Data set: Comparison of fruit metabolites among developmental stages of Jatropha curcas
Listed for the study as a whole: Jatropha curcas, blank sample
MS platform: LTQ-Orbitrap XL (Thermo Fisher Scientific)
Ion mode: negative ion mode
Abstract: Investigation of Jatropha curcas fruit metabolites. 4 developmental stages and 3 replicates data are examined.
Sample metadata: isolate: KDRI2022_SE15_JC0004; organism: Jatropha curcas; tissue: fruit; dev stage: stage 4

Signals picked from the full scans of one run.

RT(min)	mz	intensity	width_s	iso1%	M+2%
0.53	160.956	2.3e6	14	-	-
0.71	179.056	3.2e6	37	-	-
0.74	160.956	2.4e6	16	-	-
1.00	160.956	2.2e6	9	-	-
1.33	160.956	2.4e6	145	-	-
1.45	225.061	5.2e6	233	-	-
2.15	264.967	1.0e6	154	-	-
2.24	162.953	1.4e6	191	-	-
3.57	161.045	8.0e5	123	-	-
4.07	160.956	2.0e6	69	-	-
4.63	158.978	1.9e6	5	-	-
4.69	462.081	1.5e6	10	18	14
4.72	576.062	1.3e6	25	-	-
4.83	159.979	1.2e6	25	-	-
4.86	500.918	4.8e6	18	52	52
4.86	472.924	1.3e6	16	46	47
4.86	586.904	1.2e6	16	-	-
4.86	503.917	9.0e5	18	-	-
4.86	614.899	8.3e5	16	-	-
4.88	272.958	1.7e7	20	24	27
4.88	158.978	9.9e6	20	3	13
4.88	386.939	8.0e6	20	36	41
4.88	130.984	1.2e6	23	11	-
4.88	587.905	8.7e5	15	-	-
5.02	462.081	1.5e6	14	15	15
5.02	332.942	7.4e5	12	10	-
5.17	218.962	5.5e6	21	7	68
5.17	394.107	1.4e6	18	15	5
5.20	348.101	7.0e6	18	15	4
5.20	207.059	1.4e6	16	-	-
5.20	568.070	1.2e6	14	24	64
5.20	697.210	1.0e6	14	32	8
5.20	875.324	9.9e5	18	33	10
5.23	160.956	1.6e6	19	6	66
5.26	338.988	7.2e6	9	6	2
5.28	376.944	1.1e6	7	-	-
5.28	432.062	9.5e5	7	18	-
5.34	286.864	7.9e5	9	-	-
5.37	180.921	5.4e6	7	-	-
5.37	264.882	3.1e6	7	-	-
5.37	302.838	2.9e6	7	-	-
5.37	386.799	2.0e6	7	-	-
5.37	470.760	1.2e6	9	-	-
5.40	554.722	1.0e6	9	-	-
5.46	128.959	2.3e7	10	3	9
5.46	364.869	1.8e6	12	4	19
5.46	112.986	1.8e6	19	-	-
5.46	280.908	1.7e6	12	-	-
5.46	448.830	1.5e6	12	-	-
5.46	532.791	1.3e6	12	8	37
5.46	616.752	1.1e6	12	10	43
5.46	196.947	9.5e5	12	-	-
5.46	700.714	9.2e5	10	14	53
5.46	784.675	8.4e5	10	21	53
5.46	868.636	7.5e5	10	23	60
5.49	296.882	1.1e7	19	4	22
5.49	380.843	8.0e6	17	5	28
5.49	464.804	5.9e6	12	6	35
5.49	548.765	4.1e6	10	6	38
5.49	632.726	3.2e6	10	7	39
5.49	716.688	2.4e6	10	17	56
5.49	800.649	1.8e6	10	23	66
5.49	884.610	1.2e6	10	29	77
5.49	565.046	1.2e6	9	-	-
5.49	968.571	8.2e5	10	36	88
5.52	128.959	2.6e7	19	2	8
5.52	212.921	9.9e6	19	2	13
5.52	259.022	1.1e6	7	-	-
5.57	180.931	6.7e6	5	-	-
5.57	600.736	1.2e6	9	-	-
5.57	722.653	1.0e6	9	-	-
5.57	638.692	1.0e6	9	-	-
5.57	554.731	8.4e5	9	-	-
5.60	264.892	6.3e6	7	2	13
5.60	348.853	5.1e6	7	-	-
5.60	432.814	3.7e6	9	-	-
5.60	400.824	2.1e6	7	-	-
5.60	316.863	2.1e6	7	-	-
5.60	516.775	2.0e6	9	-	-
5.60	484.785	1.9e6	7	-	-
5.60	142.975	1.9e6	7	-	-
5.60	350.851	1.0e6	7	-	-
5.60	434.812	8.7e5	9	-	-
5.60	470.770	7.5e5	9	-	-
5.66	286.853	3.3e6	7	-	-
5.66	202.892	2.6e6	7	-	-
5.66	370.814	2.2e6	7	-	-
5.66	288.850	1.3e6	7	-	-
5.66	378.827	1.2e6	7	-	-
5.66	538.736	1.0e6	5	-	-
5.66	462.788	9.6e5	7	-	-
5.69	118.931	5.3e6	9	-	-
5.69	172.949	5.3e6	7	-	-
5.69	256.910	2.5e6	5	-	-
5.69	340.871	2.0e6	5	-	-
5.69	120.928	1.8e6	9	-	-
5.69	246.882	8.5e5	7	-	-
5.69	368.798	8.2e5	7	-	-
5.75	162.920	4.0e6	9	-	-
5.75	108.902	2.0e6	9	-	-
5.75	290.871	1.7e6	9	-	-
5.75	364.804	1.2e6	7	-	-
5.75	164.917	1.2e6	9	-	-
5.75	110.899	1.1e6	9	-	-
5.75	236.853	1.1e6	7	-	-
5.75	416.916	1.0e6	5	-	-
5.75	366.801	1.0e6	7	-	-
5.75	290.962	7.5e5	7	-	-
5.78	728.742	2.0e6	5	14	36
5.78	418.822	1.4e6	7	-	-
5.78	288.965	1.1e6	7	-	-
5.81	216.939	1.6e7	12	4	7
5.81	344.890	7.4e6	9	6	13
5.81	472.841	6.1e6	7	8	20
5.81	600.791	2.6e6	7	10	25
5.81	126.944	2.5e6	7	2	7
5.81	132.030	1.3e6	9	-	-
5.83	442.866	1.4e6	7	-	-
5.83	224.920	8.7e5	12	-	-
5.86	186.965	1.1e7	8	2	1
5.86	178.983	4.5e6	9	2	-
5.86	314.916	1.2e6	9	-	-
5.86	235.057	7.9e5	7	-	-
5.89	362.049	1.6e6	7	-	-
5.89	336.981	1.4e6	7	-	-
5.89	359.082	1.1e6	7	9	-
5.92	209.030	1.3e7	10	6	1
5.92	272.053	1.6e6	7	-	-
5.92	179.056	1.2e6	5	-	-
5.92	282.083	9.1e5	8	-	-
5.92	329.072	8.7e5	7	12	-
5.95	165.040	2.6e6	5	-	-
5.95	228.064	1.0e6	8	-	-
5.95	398.098	8.6e5	6	-	-
5.97	215.033	4.4e7	11	6	33
5.97	277.032	4.6e6	19	7	1
5.97	245.043	7.9e5	17	-	-
5.97	354.109	7.6e5	6	-	-
6.00	146.046	4.8e6	9	4	-
6.00	326.109	3.2e6	9	8	-
6.00	395.095	2.5e6	11	12	31
6.02	195.051	3.2e7	14	7	1
6.02	238.093	1.5e6	9	9	-
6.07	269.051	5.2e7	17	8	2
6.07	225.061	4.5e7	21	8	1
6.07	375.114	5.8e6	16	10	-
6.10	405.124	1.8e6	14	11	3
6.10	101.024	1.3e6	22	4	-
6.10	119.035	9.0e5	21	4	-
6.10	505.140	8.0e5	8	17	-
6.10	193.035	7.3e5	13	-	-
6.13	239.077	3.8e6	9	8	1
6.13	161.045	2.0e6	11	6	-
6.13	172.949	1.0e6	14	-	-
6.15	165.040	3.9e7	6	0	1
6.15	417.124	6.8e6	13	12	2
6.15	237.061	6.1e6	16	8	1
6.15	528.165	2.9e6	17	17	4
6.15	299.062	1.8e6	14	9	-
6.18	345.103	2.0e7	11	12	2
6.18	179.056	1.8e7	14	7	1
6.18	166.044	2.1e6	13	21	-
6.21	161.045	2.2e6	23	6	-
6.21	255.035	1.4e6	15	9	-
6.21	439.085	8.2e5	18	-	-
6.23	165.040	4.0e7	8	0	1
6.23	382.135	9.2e6	8	14	1
6.23	202.072	8.9e6	10	8	1
6.23	331.088	2.3e6	8	9	-
6.23	579.177	1.2e6	16	22	-
6.23	412.145	8.9e5	10	16	-
6.23	403.109	8.9e5	10	16	-
6.26	223.046	1.6e7	12	7	1
6.26	544.187	4.9e6	12	16	3
6.26	135.030	2.8e6	7	-	-
6.26	207.051	2.7e6	63	7	-
6.26	242.051	9.5e5	8	6	-
6.26	129.019	9.1e5	12	-	-
6.26	197.067	7.6e5	12	-	-
6.32	315.093	4.3e6	8	11	-
6.32	459.135	2.3e6	8	15	-
6.32	221.030	9.2e5	11	6	-
6.34	135.030	1.4e7	8	4	1
6.34	507.156	3.4e6	15	16	3
6.34	801.250	1.5e6	8	27	-
6.34	565.161	1.5e6	8	20	4
6.34	225.025	1.2e6	10	-	-
6.37	135.030	1.4e7	13	4	1
6.37	819.261	3.7e6	6	28	7
6.37	773.219	3.6e6	8	24	6
6.37	719.201	3.1e6	20	21	22
6.37	609.187	1.9e6	13	18	4
6.37	271.067	1.2e6	8	6	-
6.37	563.145	1.0e6	10	22	-
6.37	1061.316	7.4e5	18	42	28
6.40	477.145	2.7e7	12	17	3
6.40	1241.394	1.2e6	15	104	-
6.40	1412.452	1.0e6	15	82	22
6.40	1070.839	1.0e6	15	25	-
6.45	431.103	1.5e7	22	14	2
